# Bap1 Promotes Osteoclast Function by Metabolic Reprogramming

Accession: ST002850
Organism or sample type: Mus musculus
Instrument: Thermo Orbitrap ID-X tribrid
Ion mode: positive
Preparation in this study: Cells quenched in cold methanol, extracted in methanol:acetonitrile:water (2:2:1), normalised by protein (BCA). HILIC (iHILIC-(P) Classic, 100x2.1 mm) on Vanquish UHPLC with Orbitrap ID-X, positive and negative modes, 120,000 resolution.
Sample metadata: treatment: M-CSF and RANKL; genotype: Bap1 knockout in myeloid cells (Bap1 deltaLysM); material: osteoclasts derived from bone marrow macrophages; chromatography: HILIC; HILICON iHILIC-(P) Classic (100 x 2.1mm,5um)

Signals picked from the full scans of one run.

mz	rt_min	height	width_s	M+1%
816.786	11.90	2.9e4	9	-
710.822	11.90	2.3e4	12	-
626.839	11.90	1.8e4	10	-
372.887	11.90	1.6e4	10	-
420.855	11.90	1.1e4	14	-
478.852	11.90	8.6e3	7	-
162.899	11.93	1.6e5	5	-
94.930	11.93	9.6e4	7	-
224.912	11.93	8.6e4	14	-
686.777	11.93	5.5e4	10	-
332.895	11.93	3.4e4	10	-
708.759	11.93	3.3e4	9	-
302.855	11.93	2.8e4	19	-
646.759	11.93	2.5e4	9	-
266.923	11.93	2.1e4	10	-
584.758	11.93	2.0e4	9	-
770.759	11.93	2.0e4	12	-
480.792	11.93	1.9e4	7	-
438.859	11.93	1.7e4	12	-
458.810	11.93	1.5e4	9	-
662.733	11.93	1.2e4	16	-
374.867	11.93	1.2e4	12	-
794.803	11.93	8.0e3	12	-
478.794	11.96	1.1e5	10	-
456.812	11.96	1.1e5	12	-
434.830	11.96	1.0e5	10	-
518.813	11.96	7.7e4	12	-
540.794	11.96	7.3e4	10	-
494.768	11.96	5.8e4	10	-
580.813	11.96	5.7e4	12	-
664.795	11.96	4.8e4	10	-
602.795	11.96	4.7e4	12	-
624.777	11.96	4.7e4	10	-
558.831	11.96	4.5e4	12	-
268.902	11.96	4.0e4	14	-
748.777	11.96	3.7e4	9	-
534.787	11.96	3.5e4	14	-
562.776	11.96	3.3e4	9	-
518.787	11.96	2.8e4	9	-
80.954	11.96	2.7e4	18	-
396.874	11.96	2.6e4	14	-
414.820	11.96	2.4e4	14	-
348.869	11.96	2.3e4	10	-
724.733	11.96	2.3e4	9	-
578.750	11.96	1.9e4	12	-
642.812	11.96	1.8e4	15	-
250.899	11.96	1.8e4	10	-
312.892	11.96	1.7e4	16	-
730.741	11.96	1.5e4	9	-
436.828	11.96	1.4e4	14	-
786.733	11.96	1.4e4	16	-
832.759	11.96	1.3e4	9	-
336.872	11.96	1.3e4	12	-
342.847	11.96	1.3e4	19	-
742.768	11.96	1.3e4	10	-
534.760	11.96	1.2e4	10	-
454.833	11.96	9.3e3	9	-
520.811	11.96	9.2e3	14	-
408.819	11.96	8.1e3	14	-
620.767	11.96	6.6e3	10	-
668.742	11.96	6.0e3	9	-
350.848	11.99	1.3e5	12	-
496.831	11.99	4.5e4	10	-
702.751	11.99	3.2e4	10	-
556.769	11.99	3.2e4	12	-
680.769	11.99	3.1e4	12	-
640.751	11.99	2.8e4	9	-
574.805	11.99	2.6e4	12	-
764.751	11.99	2.1e4	9	-
412.848	11.99	2.1e4	14	-
240.886	11.99	1.4e4	12	-
284.876	11.99	1.4e4	16	-
582.812	11.99	9.8e3	7	-
364.843	11.99	9.5e3	9	-
147.169	11.99	8.0e3	37	-
594.724	11.99	7.9e3	12	-
226.911	11.99	6.6e3	7	-
282.871	11.99	6.2e3	12	-
388.804	12.02	1.6e5	14	-
428.796	12.02	7.5e4	12	-
450.804	12.02	6.5e4	10	-
366.822	12.02	6.4e4	12	-
202.892	12.02	6.2e4	16	-
472.786	12.02	4.8e4	16	-
596.787	12.02	3.6e4	10	-
390.802	12.02	3.3e4	12	-
618.769	12.02	2.9e4	14	-
512.805	12.02	2.8e4	10	-
352.846	12.02	2.4e4	10	-
444.770	12.02	2.3e4	14	-
696.743	12.02	2.2e4	10	-
510.742	12.02	1.9e4	12	-
452.802	12.02	1.7e4	9	-
718.725	12.02	1.7e4	9	-
634.743	12.02	1.6e4	9	-
430.794	12.02	1.5e4	10	-
780.725	12.02	1.4e4	11	-
328.866	12.02	1.4e4	12	-
656.725	12.02	1.4e4	7	-
406.776	12.02	1.4e4	7	-
590.779	12.02	1.2e4	14	-
496.766	12.02	1.2e4	10	-
572.743	12.02	1.1e4	10	-
368.820	12.02	1.1e4	14	-
384.794	12.02	8.8e3	12	-
498.829	12.02	8.2e3	10	-
802.708	12.02	7.8e3	9	-
650.717	12.02	7.1e3	9	-
712.718	12.02	7.0e3	13	-
848.732	12.02	6.9e3	11	-
402.811	12.02	6.7e3	11	-
576.803	12.02	6.0e3	10	-
123.055	12.05	1.3e5	14	-
216.868	12.05	1.1e5	14	-
298.814	12.05	6.8e4	14	-
338.806	12.05	6.7e4	12	-
404.778	12.05	5.0e4	14	-
280.873	12.05	4.8e4	21	-
466.778	12.05	3.0e4	11	-
382.796	12.05	2.6e4	14	-
488.760	12.05	2.5e4	11	-
318.829	12.05	2.4e4	16	-
612.761	12.05	2.3e4	12	-
218.866	12.05	2.0e4	14	-
340.804	12.05	1.8e4	16	-
528.778	12.05	1.5e4	11	-
428.822	12.05	1.4e4	11	-
628.735	12.05	1.3e4	9	-
334.803	12.05	1.1e4	7	-
536.785	12.05	1.0e4	9	-
386.837	12.05	7.2e3	13	-
504.734	12.05	6.9e3	9	-
232.842	12.05	6.5e3	15	-
468.776	12.05	5.8e3	9	-
530.777	12.05	4.8e3	7	-
178.873	12.07	8.7e4	18	-
160.897	12.07	2.0e4	12	-
358.821	12.07	9.9e3	30	-
94.931	12.07	7.5e3	18	-
298.845	12.07	6.8e3	13	-
93.040	12.07	6.6e3	85	-
201.897	12.07	5.7e3	7	-
380.829	12.07	4.3e3	19	-
258.891	12.10	5.7e4	20	-
96.928	12.10	3.8e4	16	-
300.812	12.10	1.9e4	14	-
160.906	12.10	1.7e4	18	-
160.907	12.10	1.4e4	13	-
176.971	12.14	1.2e5	9	-
236.909	12.14	4.7e4	26	-
296.847	12.14	3.2e4	28	-
274.865	12.14	3.2e4	22	-
312.821	12.14	1.3e4	21	-
260.889	12.14	4.8e3	13	-
132.056	12.17	5.0e3	67	-
74.096	12.20	3.2e4	67	-
290.839	12.20	6.4e3	15	-
276.863	12.20	5.1e3	19	-
238.907	12.20	4.4e3	13	-
318.300	12.20	4.3e3	71	-
132.077	12.23	1.5e5	10	-
92.037	12.23	1.3e5	46	-
252.883	12.23	1.8e4	19	-
258.110	12.23	1.1e4	12	-
108.068	12.23	3.8e3	17	-
99.067	12.23	3.7e3	11	-
125.090	12.23	3.6e3	85	-
254.881	12.23	3.5e3	13	-
126.022	12.23	3.5e3	13	-
126.103	12.23	3.4e3	25	-
374.795	12.26	5.3e3	21	-
214.927	12.26	4.9e3	19	-
212.165	12.26	3.5e3	10	-
220.133	12.29	3.4e3	17	-
146.165	12.33	1.2e5	21	-
130.109	12.33	8.7e4	23	-
102.128	12.33	5.4e4	19	-
104.107	12.33	2.5e4	17	-
112.112	12.33	1.7e4	38	-
129.139	12.33	1.4e4	29	-
173.479	12.33	1.2e4	12	-
243.218	12.33	1.2e4	69	-
162.112	12.33	7.5e3	32	-
184.073	12.33	6.3e3	12	-
160.087	12.33	4.0e3	83	-
162.103	12.33	3.6e3	21	-
171.076	12.33	3.0e3	23	-
237.148	12.33	2.8e3	15	-
124.087	12.36	4.1e4	64	-
274.274	12.36	6.2e3	74	-
103.956	12.36	6.1e3	17	-
165.114	12.36	6.0e3	75	-
494.793	12.36	4.7e3	17	-
450.829	12.36	4.0e3	12	-
472.811	12.36	3.9e3	14	-
89.060	12.36	3.8e3	23	-
245.234	12.36	3.3e3	21	-
154.098	12.36	2.9e3	17	-
169.086	12.39	4.6e3	25	-
228.159	12.39	4.3e3	99	-
473.265	12.39	4.1e3	69	-
168.102	12.39	4.0e3	105	-
218.186	12.39	3.8e3	19	-
408.819	12.39	3.1e3	12	-
332.186	12.39	3.1e3	39	-
116.082	12.39	2.5e3	17	-
107.049	12.39	2.3e3	12	-
198.953	12.42	6.3e4	10	-
456.837	12.42	1.1e4	50	-
500.801	12.42	4.4e3	39	-
161.096	12.42	3.5e3	21	-
132.077	12.45	2.2e4	12	-
434.855	12.45	1.1e4	62	-
478.819	12.45	8.5e3	33	-
412.873	12.45	8.0e3	64	-
432.238	12.45	5.2e3	79	-
134.118	12.45	4.4e3	17	-
278.211	12.45	4.3e3	73	-
182.092	12.45	3.7e3	69	-
165.066	12.45	3.4e3	21	-
209.154	12.45	3.2e3	12	-
632.801	12.45	3.0e3	46	-
584.783	12.45	2.8e3	19	-
139.112	12.45	2.5e3	41	-
140.093	12.45	2.5e3	25	-
470.820	12.45	2.4e3	12	-
254.175	12.49	3.7e3	37	-
175.119	12.49	3.3e3	31	-
554.802	12.49	2.7e3	14	-
87.044	12.49	2.6e3	15	-
181.122	12.52	4.0e3	68	-
186.124	12.52	3.2e3	35	-
338.342	12.52	2.8e3	19	-
192.138	12.52	2.4e3	31	-
227.201	12.55	3.6e3	46	-
148.097	12.55	2.5e3	12	-
102.128	12.58	5.2e4	10	-
440.863	12.58	2.6e4	103	-
208.133	12.58	3.7e3	19	-
134.096	12.58	2.6e3	14	-
146.165	12.62	4.8e4	19	-
264.899	12.62	4.4e4	83	-
286.881	12.62	2.3e4	56	-
326.873	12.62	8.6e3	37	-
391.671	12.62	6.9e3	19	-
220.133	12.62	3.9e3	56	-
348.881	12.62	3.3e3	31	-
220.118	12.62	2.7e3	19	-
102.066	12.62	2.3e3	23	-
128.954	12.65	1.1e5	31	-
462.845	12.65	1.7e4	58	-
202.924	12.65	6.5e3	10	-
484.827	12.65	6.4e3	31	-
660.791	12.65	5.7e3	29	-
382.869	12.65	3.6e3	39	-
136.062	12.68	5.9e4	17	-
638.809	12.68	7.3e3	39	-
147.984	12.68	7.1e3	77	-
164.107	12.68	4.8e3	87	-
654.783	12.68	4.4e3	17	-
370.863	12.68	4.4e3	27	-
204.138	12.68	4.3e3	60	-
105.954	12.68	4.0e3	83	-
209.128	12.68	3.8e3	48	-
144.102	12.68	3.6e3	40	-
109.065	12.68	3.4e3	17	-
100.077	12.68	2.6e3	23	-
198.953	12.71	7.9e4	25	-
176.093	12.71	6.4e4	14	-
83.060	12.71	4.0e4	29	-
194.085	12.71	9.9e3	48	-
342.876	12.71	7.8e3	39	-
97.065	12.71	6.9e3	90	-
415.211	12.71	5.4e3	65	-
610.819	12.71	3.2e3	23	-
99.044	12.71	3.1e3	17	-
168.113	12.71	2.9e3	23	-
103.054	12.71	2.6e3	17	-
405.200	12.71	2.5e3	10	-
110.096	12.71	2.2e3	19	-
102.128	12.74	5.7e4	27	-
88.112	12.74	3.5e4	14	-
145.986	12.74	1.4e4	116	-
88.076	12.74	1.2e4	219	-
150.066	12.74	3.9e3	48	-
193.108	12.74	3.4e3	81	-
161.071	12.74	3.3e3	46	-
155.107	12.74	3.3e3	122	-
444.379	12.74	3.0e3	12	-
117.102	12.74	3.0e3	39	-
313.176	12.74	2.7e3	15	-
162.128	12.78	5.4e3	94	-
257.933	12.78	5.0e3	44	-
277.199	12.78	4.7e3	103	-
125.038	12.78	3.6e3	15	-
85.040	12.78	3.5e3	52	-
229.199	12.78	3.5e3	56	-
183.113	12.78	3.5e3	54	-
139.098	12.78	3.4e3	43	-
121.089	12.78	2.8e3	14	-
99.067	12.78	2.7e3	33	-
176.093	12.81	6.9e4	17	-
171.113	12.81	5.9e4	33	-
320.894	12.81	9.4e3	122	-
202.925	12.81	8.8e3	33	-
500.830	12.81	5.7e3	83	-
167.093	12.81	4.0e3	25	-
137.046	12.81	4.0e3	62	-
546.827	12.81	4.0e3	31	-
87.067	12.81	3.9e3	58	-
256.175	12.81	3.8e3	25	-
181.108	12.81	3.4e3	14	-
76.039	12.81	3.1e3	23	-
166.123	12.81	2.9e3	35	-
72.044	12.81	2.7e3	41	-
237.149	12.84	3.2e3	48	-
170.092	12.84	2.3e3	8	-
141.113	12.87	1.7e4	8	-
184.133	12.87	4.1e3	54	-
161.096	12.87	3.0e3	19	-
183.061	12.87	2.9e3	31	-
112.062	12.87	2.3e3	17	-
146.981	12.91	1.6e5	19	-
111.080	12.91	7.8e3	41	-
153.077	12.91	4.8e3	116	-
163.087	12.91	4.1e3	75	-
164.007	12.91	3.7e3	46	-
141.091	12.91	3.4e3	60	-
119.086	12.91	3.4e3	31	-
100.112	12.91	2.9e3	37	-
213.148	12.91	2.3e3	8	-
276.196	12.94	1.9e4	101	-
237.911	12.94	4.8e3	95	-
146.118	12.94	4.4e3	56	-
197.117	12.94	4.2e3	39	-
291.272	12.94	3.6e3	91	-
117.077	12.94	2.7e3	39	-
107.049	12.94	2.5e3	14	-
251.201	12.94	2.3e3	29	-
171.113	12.97	6.3e4	52	-
102.128	12.97	5.5e4	14	-
88.112	12.97	3.9e4	35	-
235.913	12.97	2.6e4	93	-
233.915	12.97	2.4e4	112	-
616.827	12.97	8.6e3	109	-
230.140	12.97	5.3e3	95	-
211.133	12.97	4.3e3	52	-
121.040	12.97	4.0e3	56	-
180.102	12.97	3.9e3	83	-
792.790	12.97	3.5e3	14	-
193.143	12.97	3.3e3	21	-
250.941	12.97	3.0e3	46	-
115.070	12.97	2.8e3	42	-
382.903	12.97	2.8e3	27	-
224.164	12.97	2.6e3	12	-
190.097	12.97	2.6e3	23	-
92.037	13.00	1.1e5	58	-
131.118	13.00	4.9e4	44	-
518.840	13.00	5.1e3	60	-
726.845	13.00	4.4e3	25	-
150.103	13.00	4.0e3	27	-
604.385	13.03	9.9e3	14	-
540.822	13.03	5.1e3	79	-
271.227	13.03	4.2e3	79	-
227.128	13.03	4.0e3	66	-
281.948	13.03	3.8e3	89	-
134.096	13.03	3.5e3	37	-
140.093	13.03	3.2e3	29	-
74.096	13.07	3.7e4	19	-
151.097	13.07	1.1e4	161	-
169.134	13.07	4.3e3	104	-
167.093	13.07	3.4e3	109	-
147.092	13.07	3.0e3	17	-
124.051	13.07	2.9e3	14	-
210.113	13.07	2.8e3	15	-
324.866	13.07	2.8e3	70	-
108.068	13.07	2.3e3	42	-
195.113	13.07	2.3e3	17	-
136.062	13.10	5.9e4	27	-
127.061	13.10	3.6e3	44	-
162.113	13.10	2.9e3	17	-
171.149	13.13	1.2e4	81	-
658.783	13.13	4.0e3	42	-
101.060	13.13	3.9e3	91	-
171.076	13.13	3.1e3	138	-
213.148	13.13	3.0e3	10	-
103.087	13.13	2.9e3	14	-
244.154	13.13	2.5e3	21	-
254.175	13.13	2.4e3	13	-
239.164	13.16	4.3e3	97	-
87.044	13.16	3.0e3	44	-
213.095	13.16	2.4e3	15	-
74.096	13.20	3.7e4	8	-
149.023	13.20	3.7e3	42	-
125.038	13.20	3.7e3	41	-
106.053	13.20	3.6e3	54	-
144.985	13.20	3.5e3	13	-
188.176	13.23	4.4e4	76	12
193.998	13.23	2.8e4	66	-
228.196	13.23	1.7e4	112	-
